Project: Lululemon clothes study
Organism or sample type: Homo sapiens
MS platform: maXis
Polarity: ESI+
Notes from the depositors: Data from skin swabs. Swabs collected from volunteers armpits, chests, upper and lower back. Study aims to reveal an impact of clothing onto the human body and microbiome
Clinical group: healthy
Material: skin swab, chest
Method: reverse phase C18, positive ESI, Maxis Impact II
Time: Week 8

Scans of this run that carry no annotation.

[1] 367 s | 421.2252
341.2673 999
421.2301 718
342.2695 206
321.1522 154
419.1698 136
184.0596 125
389.2552 96
369.2108 93
184.0785 90
262.1843 87
395.2543 87
168.1205 84
226.1100 84
195.0115 81
322.1438 81
379.2191 81
229.9533 78
263.9900 78

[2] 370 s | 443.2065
363.3099 999
443.2083 860
195.1202 491
364.3172 289
116.0774 260
437.1828 260
161.1373 237
155.0852 231
133.0461 214
121.1063 202
364.2183 202
133.0819 191
257.1649 185
271.1201 185
219.2128 179
239.2374 179
98.9878 173
309.1947 173

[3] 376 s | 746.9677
247.1988 999
743.4802 958
531.2462 918
684.4226 918
271.1527 836
352.2549 816
99.0829 795
267.1733 795
166.0840 775
209.1151 775
461.2679 775
177.1626 754
478.3171 754
210.0838 734
337.0934 734
121.1041 714
650.1894 714
228.1205 693

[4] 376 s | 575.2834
575.2827 999
573.3377 116
455.3356 87
555.3749 72
573.3984 69
242.1508 67
167.1095 60
432.3562 55
257.0658 53
105.0680 52
221.0771 52
319.2278 52
435.2639 52
315.0666 50
538.3538 50
449.2557 49
175.0905 47
237.0614 47

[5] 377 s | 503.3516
503.3545 999
424.3667 218
133.0846 143
123.0823 119
134.0886 116
169.2013 110
425.3702 110
407.3320 104
177.1228 98
251.0918 98
491.2033 98
143.1043 95
149.1463 95
233.1499 92
152.1111 89
333.7052 89
105.0761 86
111.0480 86

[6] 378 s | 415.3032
415.3002 999
167.1048 179
109.1031 164
297.2253 164
193.0808 159
133.0647 154
207.1217 150
268.1155 150
203.1031 140
125.0657 130
169.1007 130
209.1329 130
263.1302 130
272.2235 130
297.1223 121
396.3996 121
413.1869 116
298.1839 111

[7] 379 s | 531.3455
531.3519 999
529.8132 323
529.3250 307
529.3731 281
133.0830 200
451.3683 149
173.1542 129
320.2173 120
446.7023 120
486.2603 116
123.0825 113
529.4144 113
233.1747 107
257.2525 107
326.1387 107
436.2625 107
265.1367 103
95.0707 100

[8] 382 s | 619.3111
619.3102 999
499.3612 211
617.4124 65
500.3662 47
133.0855 44
283.1110 40
305.1999 39
617.3641 38
379.0568 37
539.3532 36
431.2837 35
179.1167 34
616.4308 31
149.0544 31
420.2527 31
505.2781 30
129.0931 29
273.2267 28

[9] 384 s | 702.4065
605.4232 999
606.4251 436
607.4280 182
699.4026 104
587.4102 80
421.2654 75
433.2728 71
413.1504 65
621.3934 65
680.4910 63
247.2028 61
137.0965 60
348.1859 58
123.1201 56
336.2574 56
699.4658 56
357.1335 55
261.1053 53

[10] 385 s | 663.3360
663.3384 999
543.3871 169
544.3860 95
661.4351 82
564.3964 60
583.4392 58
555.9723 47
245.2072 43
584.4451 43
144.1093 42
159.1366 42
259.1492 42
299.1406 42
559.3772 39
222.1449 38
348.1954 36
627.3510 36
263.1591 35

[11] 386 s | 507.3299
507.3302 999
347.2247 105
93.0834 93
177.1103 93
281.1344 86
505.3170 84
121.1002 82
101.0595 79
351.6734 77
133.0856 75
215.0817 72
279.1578 72
411.2710 72
413.2888 72
127.1457 70
167.1128 70
255.1642 70
365.2389 70

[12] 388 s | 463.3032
463.3031 999
417.1808 159
103.0593 144
85.1012 133
135.0804 133
461.2932 133
211.0702 126
248.0789 123
241.1551 108
280.1871 108
159.0793 101
340.7134 101
362.2196 101
378.1816 101
134.0846 97
213.9821 97
293.1918 97
133.0834 94

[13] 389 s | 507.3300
507.3319 999
429.3183 393
257.2488 205
87.0440 166
349.2481 166
167.1078 161
133.0908 157
215.1517 148
308.1774 144
101.0614 140
201.0509 140
257.2040 135
127.1119 131
268.1581 131
454.2774 131
176.1230 126
395.2589 126
399.1605 126

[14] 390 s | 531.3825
531.3868 999
529.3233 152
529.3633 125
490.8432 99
485.2821 91
231.1723 88
521.2675 88
176.1389 83
203.1479 83
529.2742 83
304.2257 80
331.1393 80
224.2009 77
228.1694 77
460.3076 77
119.0315 75
171.1060 75
428.7627 75

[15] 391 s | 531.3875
531.3868 999
529.3544 186
133.1059 139
407.6956 132
497.3051 125
523.6472 122
115.1098 119
131.1123 119
213.2160 119
289.1640 119
144.0829 112
251.2058 112
523.8705 112
89.0571 108
111.0356 108
177.1231 108
233.2063 108
417.2161 108

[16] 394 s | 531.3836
531.3866 999
117.0890 73
529.3498 73
233.1777 68
185.1202 60
133.0554 55
276.7401 55
387.2540 47
175.1541 44
233.1473 44
477.3733 44
215.1279 43
490.1367 43
207.1073 42
335.1735 42
203.1740 40
333.1567 40
91.0634 39

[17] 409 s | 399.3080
399.3082 999
296.2955 109
397.2856 100
364.3900 67
291.1011 56
383.3880 51
337.6501 48
343.1098 47
162.0997 45
169.1525 45
135.1194 43
359.2609 42
397.1517 42
277.2076 40
184.0704 39
281.1239 39
339.2622 39
125.1414 37

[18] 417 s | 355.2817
355.2791 999
263.2356 290
114.0909 204
177.1658 170
353.2724 170
191.0855 153
349.2945 153
100.0748 142
331.2914 142
353.1670 131
219.0896 125
337.2956 119
337.2408 102
283.0910 85

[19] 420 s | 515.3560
515.3541 999
513.3577 512
397.2758 246
194.1085 190
454.3059 184
405.2300 169
415.2777 169
205.9914 159
233.1684 154
169.0512 149
237.2150 149
467.6761 149
200.1253 143
265.1332 143
155.1720 138
187.1087 138
177.1336 133
495.3703 133

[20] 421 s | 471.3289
471.3299 999
211.0986 157
309.2126 137
213.0591 133
271.2778 133
329.2172 133
161.1325 129
204.1886 121
97.0695 118
263.0783 118
304.1661 114
315.2263 114
370.2983 114
247.2007 110
109.1030 106
195.1031 106
195.1088 102
469.3533 102

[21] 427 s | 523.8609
133.0865 999
251.0380 746
177.1150 633
515.3480 619
333.1901 591
523.8644 506
218.0965 492
335.2202 492
221.1422 478
93.0676 464
362.2557 464
358.2717 450
512.8779 450
178.1154 436
235.1458 436
274.1549 436
333.1839 436
405.2248 436

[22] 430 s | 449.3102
369.2948 999
133.0866 925
177.1086 553
89.0601 537
449.3119 512
210.1244 380
370.4513 347
209.1383 330
277.0945 305
107.0739 297
199.1251 289
134.0887 272
437.2487 264
135.1053 256
254.1464 256
443.0726 256
125.1301 248
197.2245 248

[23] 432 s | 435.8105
427.3038 999
133.0864 961
417.3548 811
313.2426 716
337.1784 716
208.0687 660
241.1577 641
427.8020 641
89.0593 603
276.1510 603
376.7995 584
426.3038 584
85.0948 566
286.2139 566
349.1789 566
413.2639 566
113.1326 547
239.1535 547

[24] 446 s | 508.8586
500.8361 999
89.0595 982
133.0863 950
333.1880 901
117.0944 852
155.1769 819
221.1355 786
149.1366 720
223.0983 720
209.1180 622
265.1654 622
283.1740 606
395.2195 606
268.8131 573
447.2740 573
338.1949 557
99.1186 540
251.0445 540

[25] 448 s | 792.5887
173.1526 999
117.0910 816
175.1322 783
115.1119 513
233.1758 354
174.1586 289
291.2155 272
231.1963 247
115.0748 244
407.3004 172
465.3429 137
292.2223 128
349.2564 119
289.2380 118
99.0801 93
176.1401 80
232.1955 80
307.2579 73

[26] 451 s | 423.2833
423.2817 999
421.7718 92
188.1016 90
246.0371 90
280.2393 85
87.0456 82
385.1989 82
117.0936 79
407.3013 79
97.1047 77
233.0194 77
265.2110 74
133.0875 71
308.1766 71
420.7704 71
345.1487 69
361.8810 69
180.9896 66

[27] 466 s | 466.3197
466.3181 999
173.1527 178
115.1133 163
247.0473 112
117.0903 106
441.4019 100
430.2889 97
260.1214 91
174.1513 87
235.1615 87
307.2581 87
199.1547 85
360.1331 85
457.4825 85
173.1724 81
81.0312 78
208.1288 78
301.2210 78

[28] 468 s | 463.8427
173.1537 999
115.1144 808
174.1537 481
81.0312 427
133.0830 336
185.1391 318
187.0925 272
272.7032 272
428.4732 272
214.1563 263
231.1926 263
237.0496 263
117.0946 254
121.0955 254
331.2003 254
355.0793 254
429.3394 245
430.2889 245

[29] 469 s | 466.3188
466.3218 999
173.1506 226
177.1656 216
249.0674 200
440.8836 189
429.2881 184
81.0316 174
115.1013 174
367.1895 174
384.3254 152
335.0862 147
190.9064 137
270.1083 137
272.6968 131
429.8639 131
451.3402 131
231.1781 116
464.1906 100

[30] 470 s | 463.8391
431.2275 999
133.0946 928
173.1479 833
293.2116 809
239.1532 785
115.1140 761
312.9042 690
332.2125 642
445.2389 619
237.1080 595
381.7949 571
366.1751 500
307.2444 476
383.3064 476
420.3463 476
425.3423 476
447.3256 476
255.1574 452

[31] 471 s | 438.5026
438.5032 999
284.7919 146
235.1769 129
424.4513 121
377.3329 109
400.9364 101
418.3438 97
151.0938 93
392.3694 85
288.8730 77
349.0001 77

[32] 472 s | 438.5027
438.5027 999
428.2676 101
201.1807 89
86.0952 83
186.2248 83
171.0798 76
332.1037 76
267.1512 71
273.1542 66
361.3174 61
95.0844 56
355.1697 51
355.2485 48
199.1493 43
211.2377 40
436.3639 40
401.3515 35
367.2087 30

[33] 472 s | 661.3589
661.3594 999
541.4097 137
115.0992 119
175.1312 113
505.3395 101
542.4131 95
101.0714 92
565.0817 92
215.0989 89
396.6773 89
539.2059 89
101.0994 86
233.1901 86
447.3847 86
581.4877 86
242.0678 83
249.0235 83
272.1973 83

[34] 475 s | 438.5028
438.5020 999
319.1456 88
397.7170 85
214.2484 67
248.2007 67
394.4393 61
173.1568 58
400.7132 58
436.4081 58
352.8015 51
432.7548 51

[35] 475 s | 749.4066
749.4101 999
629.4685 159
747.5055 135
474.7447 93
647.4791 87
630.4006 76
415.8141 74
489.8195 74
585.5728 74
746.5148 72
493.3385 70
648.4756 70
278.2629 68
117.0925 66
681.5200 61
732.2408 59
239.0900 53
267.1934 53

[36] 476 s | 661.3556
661.3543 999
285.2122 251
541.4053 201
191.1293 169
542.4183 155
293.1979 150
643.3940 150
581.4705 141
117.0903 137
253.0051 137
323.1534 137
582.4590 137
81.0420 132
175.1331 132
248.1630 132
351.2322 132
106.0380 123
173.1594 123

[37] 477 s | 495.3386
495.3397 999
115.1112 110
173.1533 57
411.3467 57
492.8562 57
445.3225 56
231.1857 52
81.0312 51
307.2511 51
378.4012 49
214.1592 47
221.1663 44
389.2505 44
279.2669 43
321.9478 43
115.1503 41
233.1823 41
445.2932 41

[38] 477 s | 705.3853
705.3820 999
699.4684 155
127.1521 140
467.3232 132
475.2130 132
585.4370 132
103.0792 129
143.1140 125
480.8429 125
175.1329 121
115.0756 117
617.3399 117
147.1106 114
226.9612 114
233.1867 114
277.1775 110
327.1391 110
173.1541 106

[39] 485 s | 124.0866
124.0857 999

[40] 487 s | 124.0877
124.0869 999
124.0321 215
123.0316 181
124.3961 69

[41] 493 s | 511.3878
173.1521 999
117.0907 691
115.0745 362
115.1120 346
175.1333 275
101.0932 238
82.0328 205
174.1655 194
291.2127 194
190.1529 189
272.1935 189
99.0770 184
199.1770 173
485.3510 173
492.8912 173
307.2461 167
272.2559 162
292.2231 151

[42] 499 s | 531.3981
117.0911 999
175.1318 683
173.1522 473
115.1129 467
99.0782 276
174.1527 276
291.2201 256
118.0943 243
115.0936 237
233.1737 230
85.0982 223
133.0851 223
289.2348 210
395.7250 210
126.0942 191
292.2672 191
172.9495 184
295.2708 164

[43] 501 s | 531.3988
233.1734 999
117.0913 739
175.1322 685
173.1529 664
115.1127 590
118.0932 276
174.1576 260
369.1186 202
175.1777 191
291.2144 191
349.2552 191
115.0752 170
229.1415 165
99.0830 159
289.2011 159
523.3760 154
87.0456 149
115.0349 149

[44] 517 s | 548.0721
117.0925 999
298.3480 522
175.1355 516
546.4824 402
115.1111 313
233.1737 231
292.2244 181
298.2694 167
115.0793 164
173.1572 153
118.0926 149
291.2188 142
101.0952 132
116.1161 128
275.1288 128
102.0847 117
83.0877 114
99.0790 114

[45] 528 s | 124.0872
124.0867 999
87.1330 22

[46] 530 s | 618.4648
173.1539 999
117.0906 917
115.1107 746
175.1321 588
233.1756 527
407.3005 459
253.2130 445
115.0740 410
101.0917 397
349.2646 376
176.1437 370
174.1591 335
291.2151 335
281.2477 274
208.9570 246
173.1121 233
175.0828 233
243.1842 233

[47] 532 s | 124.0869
124.0871 999
123.0927 221
124.0646 162
123.0713 92

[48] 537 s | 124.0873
124.0871 999
98.0649 140

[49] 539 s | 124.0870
124.0879 999
123.0946 168
124.1254 139

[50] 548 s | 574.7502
117.0913 999
175.1330 760
233.1760 548
173.1545 547
115.1117 514
231.1970 190
176.1364 174
234.1782 160
115.0765 144
157.1221 141
407.2986 138
99.0810 136
349.2584 136
101.0966 133
174.1577 117
81.0315 104
116.1105 100
291.2143 100

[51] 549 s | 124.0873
124.0862 999

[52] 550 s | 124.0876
124.0891 999

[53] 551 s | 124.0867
124.0867 999
123.0901 124
123.6730 95

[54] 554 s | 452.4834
452.4819 999
228.2339 90
256.2581 88
200.2016 82
256.2960 48
340.3414 48
165.0746 38
284.2964 38
210.2257 37
270.3210 37
326.8871 32
450.4900 32
258.2747 23
226.1969 20
444.3189 18
417.8551 17

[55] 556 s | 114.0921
114.0906 999
114.0748 313

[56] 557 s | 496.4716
496.4707 999
494.5633 672
285.2639 500
354.3393 418
203.0968 409
95.1287 309
257.2253 291
181.1581 281
223.1456 281
299.2775 272
355.3411 272
180.9865 245
228.1292 245
228.1924 236
312.2870 236
212.2337 227
298.2685 227
303.2664 227

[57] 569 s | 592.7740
117.0913 999
233.1755 814
175.1322 551
173.1525 402
115.1115 340
118.0972 309
231.1945 258
407.3131 252
310.3061 237
232.2038 196
185.1310 190
347.2833 190
589.4099 185
117.1205 175
546.3689 170
81.0340 165
589.8789 165
174.1479 160

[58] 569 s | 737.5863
737.5894 999
733.6544 116
175.1330 112
734.4353 80
301.7051 76
602.2136 67
622.4470 67
582.4202 63
348.2451 60
567.2892 60
233.1782 58
371.1955 56
623.4660 54
728.9730 54
255.2399 51
735.4526 51
720.5932 49
735.5637 49

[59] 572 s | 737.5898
737.5927 999
115.1099 84
233.1765 77
735.6585 71
281.2474 64
115.0779 61
342.2290 56
733.6347 51
267.2261 48
426.3206 48
282.2371 47
575.4156 47
447.3091 45
590.5716 43
733.5299 43
97.0617 42
309.2830 42
117.0948 40

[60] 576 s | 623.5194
623.5244 999
612.7426 181
231.8145 156
87.0439 109
285.8753 109
255.2688 106
101.0914 103
257.2358 100
81.0313 98
193.7816 98
371.2419 98
115.0778 95
192.9978 92
454.3571 89
212.1649 87
234.1642 87
269.7223 87
281.1340 87

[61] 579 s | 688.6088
281.2472 999
688.6134 794
267.2333 209
282.2501 184
325.8906 168
283.2596 149
309.2791 134
117.0897 131
686.5295 115
155.1123 112
400.3146 112
686.0557 112
165.1616 109
521.4805 109
222.0143 106
667.4631 106
671.5384 106
302.3144 103

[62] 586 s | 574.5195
574.5185 999
326.3067 787
307.7327 178
356.3202 164
283.2669 150
240.2660 127
329.2926 110
142.0889 103
255.2341 103
149.1318 99
109.1008 92
260.1211 92
311.2888 92
327.3071 92
233.1713 86
241.2159 86
572.3895 86
334.2403 82

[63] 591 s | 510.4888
510.4856 999
270.2426 377
326.3075 365
142.9354 197
327.3096 187
298.2705 133
354.3320 127
241.2311 111
256.2584 105
341.3368 101
182.1888 98
266.2494 95
268.2189 92
242.2128 89
282.3196 89
271.2410 86
254.2475 82
278.2820 82

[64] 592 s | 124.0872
124.0858 999
94.0518 34

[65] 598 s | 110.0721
110.0726 999
109.0748 352
110.0983 169

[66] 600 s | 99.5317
97.0087 999
79.0182 758
83.9979 725
97.9997 564
88.0060 516
92.9545 435
88.0220 419
84.9441 242
